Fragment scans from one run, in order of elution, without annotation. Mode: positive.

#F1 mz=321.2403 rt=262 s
| M/Z | Intensity |
| --- | --- |
| 321.240 | 1000 |
| 319.315 | 51 |
| 319.223 | 419 |
| 319.180 | 68 |
| 303.238 | 27 |
| 299.913 | 55 |
| 273.076 | 67 |
| 256.168 | 40 |
| 253.271 | 51 |
| 228.076 | 40 |
| 221.062 | 33 |
| 219.211 | 31 |
| 211.002 | 50 |
| 209.033 | 44 |
| 192.997 | 50 |
| 189.170 | 33 |
| 172.077 | 54 |
| 171.145 | 84 |
| 164.151 | 36 |
| 161.134 | 45 |
| 151.111 | 64 |
| 86.069 | 33 |

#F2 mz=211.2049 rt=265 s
| M/Z | Intensity |
| --- | --- |
| 211.206 | 1000 |
| 195.130 | 81 |
| 193.193 | 63 |
| 188.104 | 85 |
| 183.110 | 54 |
| 177.093 | 61 |
| 165.035 | 87 |
| 158.980 | 76 |
| 149.132 | 43 |
| 149.059 | 65 |
| 128.976 | 74 |
| 127.115 | 85 |
| 115.111 | 103 |
| 115.054 | 61 |
| 111.119 | 72 |
| 109.103 | 128 |
| 107.082 | 54 |
| 99.082 | 81 |
| 97.103 | 87 |
| 89.936 | 85 |
| 85.028 | 45 |
| 83.087 | 63 |

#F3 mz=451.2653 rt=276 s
| M/Z | Intensity |
| --- | --- |
| 451.265 | 1000 |
| 449.293 | 108 |
| 449.248 | 129 |
| 448.247 | 61 |
| 393.220 | 89 |
| 392.243 | 52 |
| 391.248 | 143 |
| 389.266 | 41 |
| 331.227 | 66 |
| 329.205 | 71 |
| 309.200 | 62 |
| 241.113 | 48 |
| 218.190 | 49 |
| 218.152 | 42 |
| 210.121 | 43 |
| 191.189 | 58 |
| 162.122 | 47 |
| 149.134 | 46 |
| 144.070 | 44 |
| 137.137 | 42 |
| 135.118 | 41 |
| 109.100 | 56 |

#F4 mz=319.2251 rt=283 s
| M/Z | Intensity |
| --- | --- |
| 319.222 | 1000 |
| 317.288 | 211 |
| 317.252 | 70 |
| 317.131 | 113 |
| 300.287 | 170 |
| 300.207 | 85 |
| 282.267 | 89 |
| 224.116 | 105 |
| 223.134 | 83 |
| 206.984 | 68 |
| 203.165 | 70 |
| 201.872 | 61 |
| 182.122 | 105 |
| 173.048 | 122 |
| 171.143 | 185 |
| 170.144 | 81 |
| 137.136 | 78 |
| 128.065 | 89 |
| 121.066 | 61 |
| 112.060 | 100 |
| 107.083 | 87 |
| 95.088 | 102 |

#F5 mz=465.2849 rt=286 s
| M/Z | Intensity |
| --- | --- |
| 465.283 | 1000 |
| 463.783 | 53 |
| 463.303 | 432 |
| 407.247 | 31 |
| 406.267 | 27 |
| 405.266 | 144 |
| 337.166 | 26 |
| 299.062 | 28 |
| 277.164 | 25 |
| 273.112 | 30 |
| 227.201 | 229 |
| 189.173 | 24 |
| 177.107 | 29 |
| 151.077 | 26 |
| 135.120 | 42 |
| 133.099 | 27 |
| 121.103 | 40 |
| 109.106 | 38 |
| 101.059 | 31 |
| 93.067 | 38 |
| 91.054 | 28 |
| 83.001 | 33 |

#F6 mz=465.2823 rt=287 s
| M/Z | Intensity |
| --- | --- |
| 465.282 | 1000 |
| 463.303 | 618 |
| 430.039 | 38 |
| 407.251 | 48 |
| 405.255 | 37 |
| 345.239 | 78 |
| 344.675 | 27 |
| 287.771 | 26 |
| 254.179 | 29 |
| 239.199 | 29 |
| 239.032 | 26 |
| 227.200 | 273 |
| 215.174 | 28 |
| 205.192 | 57 |
| 147.116 | 87 |
| 128.990 | 28 |
| 119.084 | 29 |
| 111.120 | 32 |
| 109.109 | 29 |
| 97.027 | 28 |
| 95.085 | 34 |
| 88.046 | 29 |

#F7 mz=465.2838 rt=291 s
| M/Z | Intensity |
| --- | --- |
| 465.283 | 1000 |
| 463.303 | 376 |
| 407.255 | 31 |
| 407.212 | 16 |
| 406.262 | 46 |
| 405.261 | 106 |
| 300.059 | 16 |
| 293.180 | 16 |
| 284.124 | 22 |
| 275.168 | 16 |
| 255.233 | 29 |
| 231.239 | 20 |
| 205.203 | 20 |
| 182.060 | 17 |
| 134.106 | 19 |
| 128.070 | 16 |
| 125.095 | 24 |
| 100.048 | 19 |
| 89.058 | 19 |
| 86.064 | 18 |
| 82.071 | 16 |
| 81.069 | 18 |

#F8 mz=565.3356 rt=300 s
| M/Z | Intensity |
| --- | --- |
| 565.336 | 1000 |
| 563.332 | 56 |
| 506.319 | 41 |
| 505.318 | 72 |
| 503.305 | 55 |
| 445.294 | 56 |
| 387.247 | 33 |
| 385.273 | 64 |
| 329.278 | 31 |
| 323.109 | 32 |
| 309.258 | 34 |
| 200.058 | 29 |
| 161.134 | 45 |
| 135.121 | 33 |
| 132.092 | 29 |
| 123.118 | 57 |
| 122.106 | 33 |
| 118.087 | 32 |
| 107.088 | 36 |
| 99.059 | 28 |
| 95.089 | 50 |
| 95.052 | 29 |

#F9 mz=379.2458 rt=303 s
| M/Z | Intensity |
| --- | --- |
| 379.245 | 1000 |
| 334.842 | 71 |
| 321.208 | 65 |
| 319.228 | 323 |
| 319.152 | 59 |
| 312.249 | 59 |
| 272.123 | 75 |
| 254.109 | 51 |
| 253.189 | 99 |
| 237.158 | 59 |
| 234.177 | 95 |
| 227.204 | 128 |
| 223.163 | 59 |
| 205.073 | 59 |
| 200.168 | 107 |
| 184.934 | 69 |
| 170.099 | 79 |
| 167.090 | 65 |
| 161.135 | 77 |
| 145.101 | 55 |
| 136.124 | 61 |
| 93.067 | 99 |

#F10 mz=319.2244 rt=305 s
| M/Z | Intensity |
| --- | --- |
| 319.228 | 1000 |
| 317.195 | 40 |
| 317.154 | 38 |
| 300.293 | 89 |
| 299.268 | 46 |
| 282.282 | 63 |
| 270.272 | 35 |
| 264.278 | 47 |
| 263.263 | 39 |
| 257.259 | 51 |
| 256.264 | 47 |
| 255.242 | 49 |
| 254.286 | 35 |
| 252.244 | 40 |
| 244.877 | 44 |
| 227.038 | 35 |
| 187.066 | 40 |
| 150.975 | 42 |
| 135.124 | 52 |
| 133.084 | 70 |
| 93.083 | 40 |
| 84.081 | 37 |

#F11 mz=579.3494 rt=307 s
| M/Z | Intensity |
| --- | --- |
| 579.351 | 1000 |
| 577.336 | 42 |
| 520.332 | 22 |
| 519.313 | 22 |
| 494.247 | 27 |
| 461.317 | 35 |
| 459.324 | 51 |
| 457.286 | 20 |
| 399.291 | 50 |
| 364.294 | 20 |
| 255.232 | 24 |
| 237.115 | 21 |
| 177.117 | 26 |
| 162.102 | 22 |
| 137.134 | 22 |
| 133.103 | 55 |
| 120.080 | 25 |
| 119.087 | 24 |
| 113.060 | 30 |
| 95.088 | 21 |
| 87.046 | 23 |
| 81.072 | 52 |

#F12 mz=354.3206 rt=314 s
| M/Z | Intensity |
| --- | --- |
| 349.316 | 364 |
| 346.686 | 117 |
| 332.307 | 199 |
| 331.304 | 1000 |
| 314.293 | 231 |
| 313.287 | 350 |
| 295.286 | 119 |
| 262.169 | 104 |
| 249.266 | 97 |
| 209.014 | 97 |
| 159.127 | 95 |
| 147.085 | 131 |
| 122.068 | 95 |
| 117.073 | 272 |
| 113.026 | 250 |
| 112.023 | 95 |
| 107.053 | 146 |
| 103.059 | 99 |
| 95.016 | 155 |
| 93.038 | 267 |
| 85.045 | 107 |
| 75.057 | 99 |

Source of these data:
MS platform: maXis
This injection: run type: blank; method: RP C18 LC-MS/MS positive, maXis qTOF
Project: AMG 500 antibiotics 09222016
